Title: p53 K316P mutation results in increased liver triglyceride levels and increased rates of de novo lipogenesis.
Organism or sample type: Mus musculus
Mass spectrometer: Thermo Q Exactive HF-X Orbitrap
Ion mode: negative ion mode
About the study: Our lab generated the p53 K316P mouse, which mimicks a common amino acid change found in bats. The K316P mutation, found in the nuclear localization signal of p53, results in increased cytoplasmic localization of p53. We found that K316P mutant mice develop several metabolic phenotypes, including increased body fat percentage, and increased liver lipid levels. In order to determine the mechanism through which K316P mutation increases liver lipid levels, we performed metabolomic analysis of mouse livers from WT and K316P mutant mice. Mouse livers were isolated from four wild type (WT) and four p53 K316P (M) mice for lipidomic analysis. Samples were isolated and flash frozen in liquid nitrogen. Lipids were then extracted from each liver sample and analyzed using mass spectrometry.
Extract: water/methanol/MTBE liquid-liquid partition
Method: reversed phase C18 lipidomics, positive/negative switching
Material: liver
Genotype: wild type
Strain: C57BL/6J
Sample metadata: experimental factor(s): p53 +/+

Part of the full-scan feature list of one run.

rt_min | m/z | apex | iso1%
3.45 | 399.0069 | 7.4e4 | -
3.47 | 653.5133 | 1.5e5 | -
3.47 | 451.0013 | 1.4e5 | -
3.47 | 328.9847 | 8.7e4 | -
3.47 | 447.0081 | 8.4e4 | -
3.50 | 671.2692 | 7.6e5 | 42
3.50 | 862.5845 | 3.5e5 | 40
3.50 | 423.0078 | 1.5e5 | -
3.50 | 862.5293 | 1.1e5 | -
3.52 | 698.2876 | 2.9e5 | -
3.52 | 863.5022 | 2.6e5 | -
3.52 | 288.2929 | 2.3e5 | -
3.52 | 863.6120 | 1.8e5 | -
3.52 | 216.9892 | 1.2e5 | -
3.52 | 461.0044 | 1.2e5 | -
3.54 | 512.3636 | 1.4e5 | -
3.54 | 572.3859 | 1.2e5 | -
3.54 | 297.2436 | 1.1e5 | -
3.57 | 585.2637 | 1.5e5 | -
3.59 | 431.0136 | 1.2e5 | -
3.59 | 508.3321 | 1.0e5 | -
3.59 | 439.0021 | 6.8e4 | -
3.61 | 214.9940 | 1.8e5 | -
3.61 | 327.0062 | 1.3e5 | -
3.61 | 430.9949 | 1.2e5 | -
3.61 | 392.9979 | 1.1e5 | -
3.61 | 894.0462 | 1.0e5 | -
3.61 | 481.0108 | 8.6e4 | -
3.61 | 336.9916 | 8.3e4 | -
3.61 | 475.0006 | 8.0e4 | -
3.63 | 520.2663 | 2.2e5 | -
3.63 | 1665.9555 | 1.7e5 | -
3.63 | 348.9916 | 1.1e5 | -
3.63 | 479.0143 | 1.0e5 | -
3.63 | 374.9883 | 9.0e4 | -
3.63 | 445.0104 | 8.7e4 | -
3.63 | 464.9978 | 6.8e4 | -
3.65 | 495.0076 | 1.1e5 | -
3.65 | 863.6288 | 1.1e5 | -
3.65 | 347.0127 | 9.6e4 | -
3.65 | 404.9975 | 8.4e4 | -
3.68 | 298.9934 | 1.2e5 | -
3.68 | 236.9959 | 1.2e5 | -
3.68 | 308.9978 | 1.1e5 | -
3.68 | 329.0039 | 1.1e5 | -
3.68 | 458.9888 | 1.0e5 | -
3.70 | 373.0107 | 1.1e5 | -
3.70 | 370.9945 | 1.1e5 | -
3.70 | 302.2203 | 9.9e4 | -
3.70 | 300.9916 | 9.6e4 | -
3.70 | 653.5124 | 9.0e4 | -
3.70 | 326.9883 | 8.6e4 | -
3.70 | 403.0008 | 7.5e4 | -
3.72 | 408.9922 | 1.2e5 | -
3.72 | 363.0068 | 1.1e5 | -
3.72 | 559.0381 | 1.1e5 | -
3.72 | 324.9909 | 1.0e5 | -
3.72 | 405.0166 | 1.0e5 | -
3.72 | 380.9973 | 1.0e5 | -
3.72 | 435.0076 | 9.7e4 | -
3.72 | 296.9971 | 8.8e4 | -
3.72 | 323.0131 | 8.0e4 | -
3.74 | 553.3263 | 1.8e5 | -
3.74 | 863.5898 | 1.1e5 | -
3.74 | 365.0038 | 1.0e5 | -
3.74 | 416.9978 | 9.6e4 | -
3.76 | 484.3320 | 2.6e5 | -
3.76 | 302.2076 | 2.2e5 | -
3.76 | 356.9979 | 1.2e5 | -
3.76 | 319.0002 | 9.6e4 | -
3.76 | 312.9916 | 8.0e4 | -
3.79 | 264.9909 | 1.9e5 | -
3.79 | 592.3632 | 1.6e5 | -
3.79 | 546.2825 | 1.5e5 | -
3.79 | 341.0040 | 1.5e5 | -
3.79 | 437.0038 | 1.1e5 | -
3.79 | 519.0270 | 1.0e5 | -
3.81 | 478.1356 | 1.8e5 | -
3.81 | 322.9935 | 1.0e5 | -
3.81 | 394.9951 | 8.8e4 | -
3.81 | 442.9942 | 7.1e4 | -
3.83 | 301.2178 | 1.3e5 | -
3.83 | 316.9838 | 1.2e5 | -
3.83 | 320.9973 | 1.1e5 | -
3.83 | 415.0011 | 1.1e5 | -
3.83 | 428.9979 | 9.4e4 | -
3.83 | 351.0064 | 7.4e4 | -
3.85 | 1185.8325 | 1.4e5 | -
3.85 | 305.0028 | 1.0e5 | -
3.85 | 278.9871 | 9.7e4 | -
3.85 | 232.9842 | 8.9e4 | -
3.85 | 284.9972 | 8.1e4 | -
3.85 | 439.0022 | 7.5e4 | -
3.88 | 863.5500 | 3.1e5 | -
3.88 | 480.1324 | 1.5e5 | -
3.88 | 281.0026 | 1.4e5 | -
3.88 | 861.6190 | 1.1e5 | -
3.88 | 473.0044 | 1.1e5 | -
3.88 | 457.0104 | 1.1e5 | -
3.89 | 494.3261 | 2.7e5 | -
3.89 | 595.2856 | 1.6e5 | -
3.89 | 489.2784 | 1.1e5 | -
3.89 | 283.0006 | 8.8e4 | -
3.89 | 406.9947 | 8.7e4 | -
3.89 | 220.9843 | 8.6e4 | -
3.89 | 371.0141 | 8.4e4 | -
3.89 | 339.0071 | 8.1e4 | -
3.89 | 302.9875 | 7.3e4 | -
3.91 | 621.2848 | 1.3e5 | -
3.91 | 304.9838 | 1.2e5 | -
3.91 | 525.0179 | 1.1e5 | -
3.91 | 387.0262 | 9.8e4 | -
3.91 | 358.9946 | 9.0e4 | -
3.94 | 399.0068 | 9.5e4 | -
3.94 | 437.0234 | 7.3e4 | -
3.96 | 248.9960 | 9.7e4 | -
3.96 | 308.9973 | 9.0e4 | -
3.98 | 318.9821 | 9.8e4 | -
3.98 | 354.9815 | 7.9e4 | -
3.98 | 454.0365 | 7.9e4 | -
4.00 | 449.0042 | 9.7e4 | -
4.00 | 648.0467 | 8.8e4 | -
4.01 | 466.3311 | 1.7e5 | -
4.01 | 526.3527 | 1.2e5 | -
4.01 | 336.9911 | 1.1e5 | -
4.01 | 341.1094 | 8.4e4 | -
4.01 | 466.9950 | 6.8e4 | -
4.04 | 363.0064 | 9.4e4 | -
4.04 | 355.0200 | 6.8e4 | -
4.06 | 554.3472 | 3.7e5 | 41
4.06 | 218.7324 | 2.4e5 | -
4.06 | 468.9919 | 9.9e4 | -
4.06 | 393.0163 | 8.8e4 | -
4.06 | 418.9945 | 8.4e4 | -
4.08 | 471.0084 | 9.6e4 | -
4.08 | 495.3297 | 9.6e4 | -
4.08 | 559.0375 | 7.6e4 | -
4.10 | 254.9865 | 1.7e5 | -
4.10 | 436.2838 | 1.6e5 | -
4.10 | 437.0036 | 8.6e4 | -
4.10 | 467.0138 | 7.7e4 | -
4.12 | 680.0368 | 1.1e5 | -
4.12 | 331.0007 | 7.4e4 | -
4.12 | 459.0266 | 6.5e4 | -
4.14 | 862.5868 | 3.6e5 | -
4.14 | 485.0045 | 1.1e5 | -
4.14 | 346.9943 | 8.8e4 | -
4.16 | 660.9889 | 1.0e5 | -
4.16 | 432.9924 | 1.0e5 | -
4.16 | 405.0168 | 9.8e4 | -
4.16 | 523.0016 | 9.4e4 | -
4.18 | 863.5318 | 4.2e5 | -
4.18 | 437.0233 | 8.3e4 | -
4.18 | 229.0723 | 7.5e4 | -
4.18 | 352.9844 | 6.9e4 | -
4.18 | 247.0001 | 6.7e4 | -
4.20 | 1228.8315 | 1.1e5 | -
4.20 | 400.9851 | 8.2e4 | -
4.20 | 1216.8302 | 8.2e4 | -
4.22 | 331.0219 | 1.0e5 | -
4.22 | 283.0011 | 9.0e4 | -
4.22 | 473.0037 | 8.4e4 | -
4.22 | 382.9952 | 6.7e4 | -
4.24 | 413.0043 | 1.2e5 | -
4.24 | 410.9881 | 7.3e4 | -
4.26 | 862.5406 | 1.3e5 | -
4.26 | 216.9892 | 1.2e5 | -
4.26 | 1799.1169 | 1.1e5 | -
4.26 | 864.5422 | 1.1e5 | -
4.26 | 481.0107 | 9.6e4 | -
4.26 | 475.0011 | 9.0e4 | -
4.26 | 567.0077 | 8.4e4 | -
4.28 | 863.6155 | 1.5e5 | -
4.28 | 464.9981 | 9.4e4 | -
4.28 | 235.9262 | 8.7e4 | -
4.28 | 549.0172 | 7.9e4 | -
4.30 | 861.6211 | 1.1e5 | -
4.30 | 342.9997 | 1.1e5 | -
4.30 | 415.0015 | 1.1e5 | -
4.30 | 336.9911 | 8.2e4 | -
4.30 | 329.0038 | 8.0e4 | -
4.32 | 910.0419 | 9.7e4 | -
4.32 | 365.0041 | 8.8e4 | -
4.32 | 260.0210 | 7.1e4 | -
4.35 | 863.5472 | 3.5e5 | -
4.35 | 418.9949 | 1.3e5 | -
4.35 | 453.0177 | 1.0e5 | -
4.35 | 411.0067 | 8.9e4 | -
4.35 | 308.9976 | 8.5e4 | -
4.35 | 374.9884 | 8.4e4 | -
4.35 | 244.9847 | 8.3e4 | -
4.37 | 327.2333 | 5.8e5 | -
4.37 | 347.0129 | 1.3e5 | -
4.37 | 292.9843 | 8.6e4 | -
4.37 | 324.9910 | 8.3e4 | -
4.37 | 334.9944 | 6.8e4 | -
4.39 | 316.9844 | 8.9e4 | -
4.39 | 367.0012 | 7.5e4 | -
4.41 | 505.0110 | 1.2e5 | -
4.41 | 669.0520 | 1.1e5 | -
